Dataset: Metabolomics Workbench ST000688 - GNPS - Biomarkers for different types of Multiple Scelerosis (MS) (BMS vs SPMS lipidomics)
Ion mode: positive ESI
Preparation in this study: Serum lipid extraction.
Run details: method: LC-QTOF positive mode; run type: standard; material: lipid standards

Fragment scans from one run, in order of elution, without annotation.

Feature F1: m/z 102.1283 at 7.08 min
58.0675 ... 6 / 60.0469 ... 56 / 60.0832 ... 37 / 74.0994 ... 3 / 102.1291 ... 100

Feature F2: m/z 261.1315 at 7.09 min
56.9684 ... 4 / 88.1107 ... 1 / 98.9755 ... 31 / 99.9771 ... 6 / 116.9909 ... 4 /
140.0007 ... 10 / 141.0038 ... 7 / 158.9960 ... 3 / 159.0295 ... 7 / 160.0351 ... 8 /
177.0443 ... 2 / 178.0118 ... 3 / 178.0475 ... 5 / 200.0210 ... 1 / 201.0236 ... 3 /
201.0602 ... 3 / 201.1143 ... 1 / 261.1301 ... 100

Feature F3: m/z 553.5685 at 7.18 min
252.2677 ... 5 / 253.2711 ... 5 / 264.2680 ... 53 / 265.2715 ... 56 / 282.2781 ... 7 /
283.2816 ... 7 / 505.5148 ... 4 / 517.5149 ... 14 / 535.5258 ... 100

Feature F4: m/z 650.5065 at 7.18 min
264.2691 ... 3 / 265.2708 ... 2 / 282.2783 ... 1 / 334.2400 ... 25 / 352.2499 ... 10 /
370.2627 ... 1 / 394.2621 ... 4 / 542.4568 ... 2 / 572.4676 ... 3 / 574.5157 ... 1 /
590.4770 ... 1 / 590.9790 ... 1 / 602.4852 ... 1 / 632.4933 ... 1 / 650.5003 ... 100

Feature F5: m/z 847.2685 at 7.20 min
264.2687 ... 3 / 334.2403 ... 2 / 529.4821 ... 1 / 538.5001 ... 2 / 542.4494 ... 1 /
547.4993 ... 2 / 562.5021 ... 3 / 562.9963 ... 2 / 571.5060 ... 38 / 572.0089 ... 17 /
572.4727 ... 2 / 689.5142 ... 2 / 787.3508 ... 1 / 844.5608 ... 1 / 845.0264 ... 1 /
847.2686 ... 100

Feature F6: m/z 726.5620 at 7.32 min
148.0331 ... 4 / 253.2529 ... 5 / 327.2866 ... 2 / 413.2588 ... 3 / 579.5317 ... 99 /
580.5359 ... 4 / 585.5428 ... 6 / 602.5219 ... 3 / 683.5176 ... 16 / 726.5611 ... 100

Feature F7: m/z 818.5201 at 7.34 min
445.2021 ... 3 / 463.2105 ... 2 / 488.2431 ... 3 / 579.5312 ... 5 / 601.5135 ... 6 /
715.4548 ... 16 / 725.5109 ... 4 / 758.4965 ... 100 / 776.5079 ... 6 / 784.5798 ... 3 /
818.5172 ... 27

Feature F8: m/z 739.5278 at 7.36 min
445.2028 ... 1 / 463.2116 ... 2 / 543.1771 ... 5 / 543.1945 ... 1 / 556.5020 ... 6 /
568.2095 ... 3 / 579.5297 ... 47 / 580.5325 ... 12 / 586.2177 ... 20 / 587.2166 ... 2 /
599.2046 ... 3 / 604.3863 ... 1 / 629.2658 ... 4 / 680.4925 ... 10 / 715.4575 ... 2 /
737.6572 ... 1 / 739.5239 ... 100

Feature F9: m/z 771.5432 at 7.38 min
429.2342 ... 15 / 430.2405 ... 3 / 472.2764 ... 9 / 473.2776 ... 1 / 492.3439 ... 10 /
579.5325 ... 5 / 580.5382 ... 1 / 582.5451 ... 1 / 614.8833 ... 2 / 619.5314 ... 9 /
636.4098 ... 7 / 636.9097 ... 3 / 653.2975 ... 1 / 712.5352 ... 2 / 741.4686 ... 2 /
762.5939 ... 4 / 763.5970 ... 2 / 771.5368 ... 100

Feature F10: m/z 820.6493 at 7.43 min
184.0729 ... 19 / 760.5053 ... 9 / 762.5992 ... 100 / 820.6523 ... 19

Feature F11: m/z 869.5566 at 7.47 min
579.5319 ... 2 / 601.5138 ... 6 / 725.5070 ... 12 / 784.5787 ... 75 / 869.5579 ... 100

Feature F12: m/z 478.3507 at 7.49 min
88.0765 ... 28 / 88.1132 ... 100 / 478.3499 ... 20

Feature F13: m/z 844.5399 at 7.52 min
492.3470 ... 1 / 579.5314 ... 2 / 580.5316 ... 1 / 601.5138 ... 6 / 602.5219 ... 2 /
603.5172 ... 1 / 725.5068 ... 9 / 726.5075 ... 1 / 727.5121 ... 4 / 784.5795 ... 41 /
786.5861 ... 13 / 792.5436 ... 1 / 844.5361 ... 100

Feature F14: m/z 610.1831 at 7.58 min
73.0512 ... 2 / 147.0613 ... 3 / 221.0822 ... 9 / 266.9978 ... 9 / 268.9782 ... 2 /
281.0508 ... 10 / 311.2577 ... 3 / 313.2710 ... 2 / 326.9604 ... 1 / 326.9777 ... 2 /
339.2853 ... 1 / 341.0136 ... 1 / 355.0697 ... 47 / 400.9832 ... 10 / 415.0360 ... 6 /
608.2110 ... 4 / 610.1828 ... 100

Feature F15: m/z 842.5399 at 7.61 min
579.5294 ... 2 / 601.5154 ... 6 / 725.5056 ... 12 / 784.5785 ... 52 / 842.5400 ... 100

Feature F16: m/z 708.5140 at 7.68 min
309.2766 ... 3 / 439.1998 ... 5 / 495.2653 ... 17 / 551.3319 ... 15 / 593.5441 ... 2 /
607.3880 ... 26 / 649.5393 ... 4 / 663.4495 ... 53 / 708.5081 ... 100

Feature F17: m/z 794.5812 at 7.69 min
86.0995 ... 4 / 132.1376 ... 61 / 184.0724 ... 23 / 446.9837 ... 4 / 699.2728 ... 2 /
717.2742 ... 6 / 734.9658 ... 2 / 758.4900 ... 2 / 762.6020 ... 3 / 776.7010 ... 5 /
794.5773 ... 100

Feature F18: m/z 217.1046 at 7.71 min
54.9869 ... 2 / 55.0555 ... 2 / 55.0665 ... 1 / 71.9514 ... 2 / 83.0507 ... 1 /
98.9763 ... 25 / 155.0680 ... 5 / 157.0167 ... 16 / 158.9966 ... 3 / 159.0322 ... 3 /
217.1038 ... 100

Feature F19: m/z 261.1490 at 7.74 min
54.9879 ... 13 / 98.9752 ... 100 / 99.9806 ... 16 / 139.9992 ... 39 / 141.0082 ... 4 /
158.9909 ... 9 / 158.9998 ... 5 / 159.0315 ... 53 / 160.0364 ... 31

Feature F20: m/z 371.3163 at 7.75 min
55.0564 ... 3 / 57.0751 ... 18 / 59.0604 ... 12 / 101.0590 ... 8 / 111.0438 ... 17 /
129.0524 ... 72 / 147.0632 ... 48 / 149.0234 ... 100 / 149.0343 ... 15 / 259.1868 ... 43 /
266.9992 ... 10 / 268.2609 ... 72 / 355.0758 ... 23

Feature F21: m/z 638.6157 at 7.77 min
149.1309 ... 3 / 283.2614 ... 100 / 311.2943 ... 63 / 587.5504 ... 4

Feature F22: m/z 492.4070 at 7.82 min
100.1111 ... 3 / 102.1280 ... 100 / 251.0492 ... 14 / 304.8988 ... 3 / 307.1061 ... 23 /
363.1707 ... 48 / 411.0927 ... 2 / 419.2338 ... 35 / 432.8637 ... 5 / 432.9403 ... 2 /
436.2357 ... 6 / 475.1798 ... 3 / 475.2970 ... 42 / 492.4012 ... 51

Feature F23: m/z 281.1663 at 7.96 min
98.9758 ... 2 / 121.0293 ... 6 / 122.0325 ... 4 / 123.0328 ... 3 / 149.0229 ... 60 /
150.0259 ... 81 / 151.0278 ... 100 / 161.0312 ... 2 / 206.0882 ... 5 / 207.0909 ... 13 /
281.1633 ... 8

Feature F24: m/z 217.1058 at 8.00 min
95.0842 ... 1 / 98.9747 ... 22 / 111.0431 ... 1 / 115.9504 ... 3 / 128.0653 ... 1 /
129.0687 ... 4 / 132.9869 ... 2 / 157.0147 ... 13 / 157.1316 ... 1 / 158.0112 ... 1 /
173.0760 ... 10 / 217.1033 ... 100

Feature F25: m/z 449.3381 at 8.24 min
59.0618 ... 100 / 232.9734 ... 4 / 289.1584 ... 4 / 301.1352 ... 7 / 328.9583 ... 8 /
328.9883 ... 3 / 329.8849 ... 3 / 337.2372 ... 6 / 350.3456 ... 6 / 364.8765 ... 3 /
389.0353 ... 3 / 389.2164 ... 3 / 389.2582 ... 9 / 389.8654 ... 3 / 431.1057 ... 2 /
431.2053 ... 5 / 432.3373 ... 5 / 432.8833 ... 5

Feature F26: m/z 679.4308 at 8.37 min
399.1167 ... 4 / 455.1782 ... 15 / 511.2406 ... 87 / 567.3026 ... 34 / 581.5398 ... 3 /
623.3657 ... 35 / 679.4245 ... 100

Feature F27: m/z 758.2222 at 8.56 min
147.0648 ... 2 / 149.0442 ... 1 / 207.0314 ... 1 / 221.0835 ... 4 / 225.0412 ... 1 /
266.9986 ... 1 / 281.0501 ... 18 / 295.1022 ... 1 / 299.0606 ... 4 / 326.9651 ... 1 /
341.0168 ... 8 / 355.0688 ... 6 / 359.0276 ... 1 / 415.0352 ... 6 / 429.0872 ... 10 /
475.0012 ... 1 / 503.1043 ... 17 / 758.2195 ... 100

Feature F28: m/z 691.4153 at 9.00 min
301.1396 ... 35 / 413.2646 ... 100 / 691.4125 ... 41

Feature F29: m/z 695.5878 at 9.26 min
408.2606 ... 2 / 579.5314 ... 1 / 580.5351 ... 63 / 683.6347 ... 2 / 695.5868 ... 100

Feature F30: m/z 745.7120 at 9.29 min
88.0764 ... 36 / 88.1136 ... 26 / 327.2869 ... 2 / 679.6096 ... 4 / 680.5947 ... 2 /
680.6192 ... 1 / 680.6348 ... 4 / 685.4670 ... 2 / 685.6212 ... 5 / 697.5914 ... 3 /
745.7050 ... 100

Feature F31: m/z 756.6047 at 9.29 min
337.2407 ... 20 / 355.2513 ... 7 / 373.2589 ... 1 / 397.2908 ... 3 / 416.3083 ... 1 /
696.5831 ... 40 / 754.1642 ... 1 / 756.6041 ... 100

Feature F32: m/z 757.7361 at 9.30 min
100.1122 ... 21 / 337.2408 ... 34 / 338.2443 ... 25 / 355.2502 ... 16 / 356.2554 ... 9 /
397.2906 ... 6 / 398.2912 ... 3 / 415.3028 ... 2 / 416.3051 ... 3 / 417.3107 ... 3 /
636.5240 ... 3 / 696.5824 ... 10 / 697.5875 ... 100 / 698.5779 ... 3 / 715.5944 ... 5 /
739.5995 ... 2 / 757.7420 ... 55

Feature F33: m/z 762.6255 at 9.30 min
184.0724 ... 13 / 680.6175 ... 100 / 702.5982 ... 6

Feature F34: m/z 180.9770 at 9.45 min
54.9933 ... 6 / 61.0731 ... 6 / 98.9761 ... 100 / 121.1264 ... 18 / 138.9714 ... 5 /
139.9233 ... 7 / 152.0625 ... 10 / 180.9773 ... 11

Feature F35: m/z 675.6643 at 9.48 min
360.3489 ... 15 / 640.6264 ... 100 / 658.6403 ... 3 / 675.6553 ... 11

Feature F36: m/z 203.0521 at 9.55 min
82.9985 ... 30 / 101.0087 ... 47 / 101.9489 ... 11 / 102.0915 ... 9 / 102.1253 ... 6 /
111.0031 ... 7 / 117.0703 ... 5 / 119.0180 ... 5 / 142.9765 ... 4 / 143.0184 ... 8 /
143.0549 ... 28 / 161.0661 ... 9 / 161.0960 ... 9 / 161.9676 ... 4 / 167.9699 ... 4 /
169.0516 ... 4 / 185.0988 ... 6 / 203.0508 ... 100

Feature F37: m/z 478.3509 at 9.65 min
88.0761 ... 15 / 88.1131 ... 100 / 149.0231 ... 4 / 478.3494 ... 12

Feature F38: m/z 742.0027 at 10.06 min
576.8423 ... 1 / 577.8497 ... 31 / 659.9264 ... 12 / 739.6266 ... 1 / 742.0052 ... 100

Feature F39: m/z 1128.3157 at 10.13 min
207.0310 ... 1 / 221.0839 ... 3 / 281.0504 ... 4 / 295.1016 ... 1 / 299.0608 ... 1 /
341.0170 ... 2 / 355.0683 ... 11 / 369.1229 ... 1 / 415.0346 ... 1 / 429.0875 ... 12 /
489.0515 ... 1 / 503.1064 ... 4 / 577.1240 ... 1 / 651.1434 ... 1 / 873.1953 ... 1 /
1111.2845 ... 3 / 1128.3126 ... 100

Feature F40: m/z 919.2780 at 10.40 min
612.8837 ... 7 / 613.8892 ... 68 / 614.8928 ... 100 / 615.8964 ... 10 / 916.3874 ... 2

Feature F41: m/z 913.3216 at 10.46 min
607.8506 ... 3 / 608.8577 ... 31 / 609.8642 ... 39 / 610.8704 ... 31 / 611.8766 ... 22 /
612.8829 ... 11 / 613.8885 ... 6 / 614.8940 ... 1 / 913.3172 ... 100

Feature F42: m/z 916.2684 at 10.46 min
610.8705 ... 11 / 611.8768 ... 100 / 612.8836 ... 94 / 613.8886 ... 40 / 614.8907 ... 5

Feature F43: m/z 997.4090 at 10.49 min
83.0886 ... 1 / 100.1119 ... 8 / 102.1303 ... 1 / 610.8563 ... 3 / 611.8787 ... 1 /
612.8870 ... 8 / 895.6039 ... 1 / 915.2507 ... 7 / 924.3118 ... 2 / 937.5959 ... 9 /
997.4064 ... 100

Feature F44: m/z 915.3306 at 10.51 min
609.8661 ... 3 / 610.8712 ... 30 / 611.8767 ... 33 / 612.8825 ... 21 / 613.8887 ... 7 /
614.8937 ... 1 / 915.3299 ... 100

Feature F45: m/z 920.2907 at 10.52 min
612.8854 ... 1 / 613.8910 ... 4 / 614.8923 ... 9 / 615.8956 ... 10 / 631.8496 ... 1 /
920.2870 ... 100

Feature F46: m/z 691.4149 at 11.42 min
301.1403 ... 33 / 413.2649 ... 100 / 691.4172 ... 20

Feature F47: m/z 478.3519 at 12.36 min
88.0763 ... 11 / 88.1128 ... 100 / 478.3526 ... 12

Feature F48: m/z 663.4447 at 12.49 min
327.0771 ... 1 / 383.1393 ... 3 / 439.2020 ... 9 / 495.2641 ... 32 / 525.8905 ... 2 /
526.8966 ... 4 / 543.9187 ... 3 / 544.9122 ... 1 / 551.3271 ... 29 / 607.3883 ... 29 /
663.4519 ... 100
